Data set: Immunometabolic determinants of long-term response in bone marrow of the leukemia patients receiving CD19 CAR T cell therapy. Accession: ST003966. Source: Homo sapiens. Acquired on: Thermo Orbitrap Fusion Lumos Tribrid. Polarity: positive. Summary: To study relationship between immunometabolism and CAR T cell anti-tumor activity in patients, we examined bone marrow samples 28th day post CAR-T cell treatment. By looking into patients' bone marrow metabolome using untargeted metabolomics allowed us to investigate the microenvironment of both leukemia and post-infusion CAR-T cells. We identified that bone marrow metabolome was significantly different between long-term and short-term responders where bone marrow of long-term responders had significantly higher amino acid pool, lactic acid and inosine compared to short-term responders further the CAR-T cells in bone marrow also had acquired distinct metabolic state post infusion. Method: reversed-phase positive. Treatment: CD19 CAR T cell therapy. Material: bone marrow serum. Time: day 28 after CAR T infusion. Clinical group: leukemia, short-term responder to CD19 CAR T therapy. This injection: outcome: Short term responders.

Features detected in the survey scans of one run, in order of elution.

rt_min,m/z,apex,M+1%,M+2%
6.01,993.705,1.5e6,-,-
6.01,710.507,1.5e6,-,-
6.01,621.319,1.4e6,-,-
6.01,621.570,1.3e6,-,-
6.01,621.194,1.2e6,59,-
6.01,993.906,1.1e6,-,-
6.01,181.084,1.1e6,-,-
6.01,993.305,9.4e5,-,-
6.01,994.106,7.6e5,-,-
6.01,141.091,7.1e5,-,-
6.02,261.145,3.1e6,12,-
6.03,130.159,2.6e6,-,-
6.03,114.091,2.3e6,-,-
6.05,126.136,1.0e6,-,-
6.05,645.331,8.3e5,32,-
6.05,905.482,7.1e5,-,-
6.07,162.998,4.6e6,-,-
6.09,824.305,9.4e5,41,-
6.09,200.074,8.9e5,-,-
6.09,726.258,8.1e5,-,-
6.10,130.966,7.1e5,-,-
6.11,164.994,9.4e5,-,-
6.11,141.959,7.8e5,-,-
6.12,113.964,2.0e6,-,-
6.12,246.170,1.3e6,13,-
6.13,283.175,2.0e6,12,-
6.13,300.202,1.4e6,14,-
6.13,207.149,1.1e6,-,-
6.13,305.157,7.4e5,-,-
6.14,125.986,1.4e6,-,-
6.14,254.059,7.4e5,-,-
6.15,247.144,4.5e6,15,-
6.15,188.071,2.3e6,12,-
6.15,130.008,1.3e6,4,-
6.15,138.986,1.3e6,6,-
6.15,130.966,7.3e5,-,-
6.16,270.054,3.8e6,10,-
6.16,295.129,1.7e6,-,-
6.16,300.102,9.6e5,-,-
6.18,126.136,9.2e5,-,-
6.19,246.170,1.4e6,-,-
6.20,300.199,2.5e6,34,-
6.20,143.040,1.2e6,-,-
6.20,599.390,1.0e6,38,-
6.21,584.116,4.9e6,-,-
6.21,584.317,4.1e6,-,-
6.21,583.916,3.0e6,24,-
6.21,584.517,2.9e6,-,-
6.21,729.893,2.2e6,47,-
6.21,715.161,1.8e6,-,-
6.21,893.949,1.5e6,84,-
6.21,584.717,1.4e6,-,-
6.21,729.642,1.3e6,113,-
6.22,715.562,3.8e6,-,-
6.22,715.361,3.8e6,12,-
6.22,715.762,2.9e6,-,-
6.22,715.963,1.6e6,-,-
6.22,275.114,9.1e5,-,-
6.22,893.699,8.3e5,170,-
6.22,261.098,7.9e5,-,-
6.22,178.289,7.8e5,-,-
6.22,167.013,6.9e5,-,-
6.23,113.964,1.9e6,-,-
6.23,332.208,1.7e6,-,-
6.23,272.186,1.0e6,-,-
6.24,953.513,2.9e6,149,-
6.24,536.272,1.3e6,28,-
6.25,766.408,2.0e6,-,-
6.25,766.658,1.7e6,51,-
6.25,178.287,7.1e5,-,-
6.25,585.298,6.9e5,-,-
6.26,879.444,5.0e6,89,-
6.26,766.157,8.7e5,-,-
6.28,196.085,3.0e6,-,-
6.28,344.228,2.3e6,-,-
6.28,138.066,1.9e6,-,-
6.28,344.047,1.2e6,-,-
6.28,327.201,1.1e6,-,-
6.28,293.036,1.0e6,-,-
6.28,167.053,1.0e6,-,-
6.28,141.959,7.6e5,-,-
6.29,197.128,3.8e6,-,-
6.29,610.125,8.9e5,-,-
6.30,113.964,1.9e6,-,-
6.30,609.925,7.5e5,-,-
6.31,126.136,1.1e6,-,-
6.31,508.667,1.1e6,-,-
6.31,307.140,6.9e5,-,-
6.32,614.781,5.6e6,60,-
6.32,634.755,5.1e6,87,-
6.32,423.506,4.5e6,81,-
6.32,415.512,3.4e6,77,-
6.32,1206.571,2.2e6,49,-
6.32,410.850,2.1e6,55,-
6.32,630.749,2.0e6,52,-
6.32,420.501,1.9e6,110,-
6.32,634.257,1.6e6,-,-
6.32,622.765,1.5e6,83,-
6.32,594.787,1.4e6,-,-
6.32,762.578,1.4e6,-,-
6.32,630.247,1.3e6,-,-
6.32,633.756,1.2e6,-,-
6.32,311.886,1.1e6,-,-
6.32,423.174,1.0e6,-,-
6.32,952.719,1.0e6,-,-
6.32,140.982,9.3e5,-,-
6.32,358.207,7.5e5,-,-
6.33,686.808,1.3e6,-,-
6.33,138.986,1.1e6,-,-
6.33,465.520,1.0e6,-,-
6.33,762.377,8.5e5,-,-
6.33,417.502,7.6e5,-,-
6.33,445.252,7.4e5,-,-
6.34,1020.509,3.8e6,46,-
6.34,538.081,2.2e6,-,-
6.34,645.332,1.8e6,29,-
6.34,541.723,1.7e6,-,-
6.34,361.484,1.5e6,89,-
6.34,521.750,1.4e6,-,-
6.34,178.290,1.3e6,-,-
6.34,538.282,1.2e6,-,-
6.34,353.491,1.0e6,-,-
6.34,263.139,9.4e5,-,-
6.34,643.292,9.3e5,-,-
6.34,463.530,8.7e5,-,-
6.34,574.294,8.5e5,-,-
6.34,758.415,7.8e5,-,-
6.35,537.880,1.5e6,-,-
6.35,512.902,9.0e5,118,-
6.35,154.990,7.1e5,-,-
6.36,248.222,1.8e6,-,-
6.36,125.060,9.3e5,-,-
6.38,180.066,5.9e6,-,-
6.38,260.004,1.4e6,-,-
6.39,263.150,4.4e6,-,-
6.39,105.033,1.7e6,-,-
6.39,539.270,1.5e6,-,-
6.39,118.065,1.3e6,-,-
6.39,126.136,9.8e5,-,-
6.40,497.210,2.8e6,112,-
6.40,752.304,2.1e6,123,-
6.40,509.865,1.8e6,123,-
6.40,231.355,1.6e6,-,-
6.40,445.251,7.8e5,-,-
6.40,755.290,5.7e6,77,-
6.40,236.195,5.0e6,-,-
6.40,506.861,4.4e6,101,-
6.40,759.787,3.0e6,146,-
6.40,496.546,2.4e6,-,-
6.40,388.254,2.0e6,-,-
6.40,234.686,1.9e6,-,-
6.40,104.526,1.9e6,-,-
6.41,940.695,4.9e6,-,-
6.41,104.524,1.2e6,-,-
6.41,469.353,1.1e6,-,-
6.41,496.880,7.8e5,-,-
6.43,265.118,2.1e6,-,-
6.44,125.986,1.4e6,-,-
6.44,706.127,1.0e6,-,-
6.44,114.091,8.1e5,-,-
6.45,128.951,1.2e6,-,-
6.45,705.876,1.1e6,70,-
6.45,160.133,1.0e6,-,-
6.45,141.959,9.1e5,-,-
6.45,608.643,9.0e5,-,-
6.45,167.013,7.6e5,-,-
6.46,869.932,1.1e6,65,-
6.46,138.091,7.2e5,-,-
6.47,951.404,9.5e5,-,-
6.49,749.382,3.0e6,39,-
6.49,765.341,1.1e6,-,-
6.49,126.136,9.8e5,-,-
6.51,539.558,3.8e6,83,-
6.51,819.823,1.8e6,82,-
6.51,552.207,1.3e6,73,-
6.51,839.796,1.2e6,83,-
6.51,557.530,1.0e6,65,-
6.51,560.200,9.4e5,108,-
6.51,138.986,8.7e5,-,-
6.51,140.982,7.4e5,-,-
6.52,840.759,3.0e6,186,-
6.52,432.280,2.6e6,19,-
6.53,358.244,8.1e5,-,-
6.54,202.217,3.5e6,12,-
6.54,773.314,3.3e6,75,-
6.54,215.125,1.6e6,9,-
6.54,443.250,8.8e5,-,-
6.55,279.170,5.9e6,17,-
6.55,712.015,4.0e6,-,-
6.55,711.848,2.9e6,101,-
6.55,712.349,2.1e6,-,-
6.55,988.499,1.7e6,96,-
6.55,711.681,1.4e6,-,-
6.55,988.248,1.0e6,84,-
6.55,610.442,9.2e5,-,-
6.55,610.586,8.4e5,-,-
6.55,361.078,7.8e5,-,-
6.55,120.081,6.9e5,-,-
6.56,254.059,5.8e6,11,-
6.56,988.750,2.0e6,-,-
6.56,854.216,1.8e6,-,-
6.56,854.417,1.8e6,-,-
6.56,854.015,1.7e6,-,-
6.56,200.201,1.6e6,13,-
6.56,452.073,1.6e6,-,-
6.56,854.616,1.1e6,-,-
6.56,853.815,7.5e5,83,-
6.56,1067.517,7.0e5,-,-
6.58,842.411,5.1e6,78,-
6.58,1053.263,3.5e6,-,-
6.58,759.844,3.4e6,71,-
6.58,602.297,3.1e6,-,-
6.58,602.440,2.6e6,-,-
6.58,1053.012,2.6e6,82,-
6.58,602.583,2.1e6,-,-
6.58,651.299,1.4e6,38,-
6.58,128.951,1.3e6,-,-
6.58,602.011,1.1e6,-,-
6.58,602.726,9.1e5,-,-
6.58,627.314,7.3e5,34,-
6.59,602.154,2.3e6,-,-
6.59,1053.763,1.4e6,-,-
6.59,1052.761,9.5e5,-,-
6.61,1091.426,1.6e6,56,19
6.62,476.306,2.6e6,29,-
6.63,312.065,3.4e6,13,-
6.63,134.060,7.9e5,-,-
6.63,183.102,7.6e5,-,-
6.63,123.080,7.2e5,-,-
6.64,128.951,1.3e6,-,-
6.64,138.986,8.2e5,-,-
6.65,402.270,7.3e5,20,-
6.65,125.986,1.4e6,-,-
6.65,1058.405,9.8e5,54,-
6.65,529.707,9.3e5,63,-
6.65,304.056,8.6e5,-,-
6.66,169.086,1.3e6,12,-
6.66,328.233,1.0e6,19,-
6.66,311.207,8.6e5,17,-
6.66,333.188,8.5e5,-,-
6.67,120.081,4.7e6,9,-
6.67,318.191,8.4e5,18,-
6.67,335.137,8.1e5,-,-
6.67,118.065,8.0e5,-,-
6.67,829.336,7.9e5,-,-
6.67,218.212,7.6e5,-,-
6.68,265.163,1.3e6,12,-
6.69,597.767,1.9e6,58,-
6.69,1194.526,1.1e6,62,-
6.69,921.430,8.9e5,-,-
6.69,690.799,7.4e5,66,-
6.70,1050.473,5.5e6,56,18
6.70,245.136,2.6e6,10,-
6.70,992.254,2.3e6,-,-
6.70,520.333,2.2e6,27,-
6.70,992.004,1.8e6,74,-
6.70,223.154,1.7e6,-,-
6.70,991.753,1.0e6,72,-
6.70,268.212,1.0e6,-,-
6.70,835.203,9.4e5,-,-
6.71,1107.494,1.6e6,56,-
6.71,128.951,1.2e6,-,-
6.71,554.251,7.9e5,-,-
6.71,835.003,7.8e5,-,-
6.72,580.261,2.6e6,31,-
6.72,285.006,1.3e6,-,-
6.72,283.008,1.3e6,-,-
6.72,637.283,7.7e5,-,-
6.72,265.981,6.9e5,-,-
6.73,565.225,5.2e6,59,-
6.73,251.175,3.3e6,15,-
6.73,1129.442,2.7e6,60,18
6.73,591.830,2.3e6,69,-
6.73,822.684,8.9e5,-,-
6.73,822.827,8.2e5,-,-
6.73,944.363,7.6e5,41,-
6.74,352.166,1.8e6,-,-
6.75,864.409,4.0e6,43,13
6.75,1309.553,3.0e6,63,27
6.75,666.271,1.4e6,65,-
6.75,674.254,9.3e5,55,-
6.76,260.186,2.4e6,14,-
6.76,839.341,1.3e6,41,-
6.76,449.839,7.1e5,46,-
6.79,211.144,3.0e6,12,-
6.79,430.244,2.6e6,19,-
6.79,564.359,1.9e6,29,-
6.79,372.259,1.4e6,18,-
6.79,779.974,8.7e5,-,-
6.79,659.748,8.0e5,-,-
6.80,779.610,2.8e6,-,-
6.80,857.470,2.1e6,-,-
6.80,952.410,2.1e6,99,-
6.80,857.370,2.0e6,-,-
6.80,779.428,1.9e6,-,-
6.80,714.643,1.8e6,-,-
6.80,714.727,1.7e6,-,-
6.80,779.701,1.7e6,-,-
6.80,779.519,1.6e6,-,-
6.80,1071.584,1.6e6,-,-
6.80,857.570,1.5e6,-,-
6.80,857.270,1.5e6,62,-
6.80,779.792,1.5e6,-,-
6.80,952.521,1.4e6,103,-
6.80,714.559,1.4e6,77,-
6.80,1071.335,1.4e6,-,-
6.80,1071.459,1.4e6,-,-
6.80,714.476,1.3e6,98,-
6.80,1071.710,1.3e6,-,-
6.80,779.337,1.1e6,-,-
6.80,857.169,1.0e6,122,-
6.80,952.297,1.0e6,133,-
6.80,1071.835,8.9e5,-,-
6.80,779.883,8.9e5,-,-
6.80,659.671,8.5e5,-,-
6.80,857.870,8.1e5,-,-
6.80,659.825,8.1e5,-,-
6.80,659.902,7.4e5,-,-
6.80,779.246,6.9e5,-,-
6.81,971.373,4.8e6,48,16
6.81,486.191,2.7e6,54,-
6.82,394.197,1.6e6,-,-
6.82,1015.399,9.2e5,-,-
6.84,742.304,2.4e6,38,-
6.84,125.986,1.3e6,-,-
6.85,128.951,1.3e6,-,-
6.85,126.136,8.5e5,-,-
6.85,130.966,7.0e5,-,-
6.86,608.385,1.2e6,34,-
6.86,284.207,1.9e6,-,-
6.86,628.261,1.3e6,37,-
6.87,145.035,1.0e6,-,-
6.88,381.195,2.4e6,47,-
6.88,416.286,1.4e6,21,-
6.89,857.330,2.6e6,49,-
6.89,211.144,1.9e6,13,-
6.89,429.169,1.5e6,51,-
6.91,125.986,1.3e6,-,-
6.91,499.219,8.1e5,-,-
6.92,186.956,1.6e6,-,-
6.93,154.990,7.9e5,-,-
6.95,424.235,7.5e5,-,-
6.96,125.986,1.3e6,-,-
6.96,342.249,1.2e6,16,-
6.96,325.222,1.0e6,15,-
6.96,347.204,1.0e6,15,-
6.97,460.312,1.2e6,20,-
6.97,139.075,1.0e6,-,-
6.98,237.149,1.1e6,20,-
7.01,169.977,1.2e6,-,-
7.02,301.119,1.4e6,-,-
7.02,319.129,1.3e6,-,-
7.02,302.103,8.0e5,-,-
7.03,957.503,1.3e6,58,18
7.03,479.256,1.2e6,63,-
7.04,1325.526,2.5e6,69,31
7.04,239.091,2.3e6,15,-
7.04,682.241,1.8e6,62,-
7.04,200.143,9.2e5,-,-
7.04,689.724,8.1e5,131,-
7.04,694.231,7.2e5,73,-
7.04,674.256,7.0e5,-,-
7.05,336.115,2.9e6,15,-
7.05,504.338,8.5e5,29,-
7.06,386.275,2.0e6,21,-
7.06,793.407,1.0e6,105,-
7.07,122.096,7.0e5,-,-
7.08,128.951,1.4e6,-,-
7.09,206.081,1.2e6,-,-
7.09,798.935,7.8e5,199,-
7.10,729.750,4.9e6,75,-
7.10,720.744,2.6e6,86,-
7.10,654.262,2.5e6,67,-
7.10,1413.589,2.2e6,69,35
7.10,273.167,1.8e6,12,-
7.10,728.750,1.7e6,96,-
7.10,1418.544,1.6e6,67,35
7.10,689.781,1.3e6,97,-
7.10,799.103,1.3e6,84,-
7.10,472.153,1.2e6,-,-
7.10,126.136,1.1e6,-,-
7.10,707.299,1.1e6,74,-
7.10,123.080,1.1e6,-,-
7.10,720.250,9.9e5,-,-
7.10,251.185,8.6e5,-,-
7.10,724.245,7.7e5,87,-
7.10,958.922,7.7e5,-,-
7.10,1405.579,7.6e5,51,-
7.11,720.771,1.4e6,74,-
7.11,548.364,7.3e5,35,-
7.12,430.301,2.3e6,21,-
7.15,645.564,5.8e6,45,-
7.15,645.313,4.6e6,93,-
7.15,860.081,2.7e6,125,-
7.15,301.119,1.5e6,21,-
7.15,178.289,8.5e5,-,-
7.15,319.129,7.2e5,-,-
7.15,228.232,7.2e5,-,-
7.16,286.201,1.8e6,-,-
7.16,218.212,1.2e6,-,-
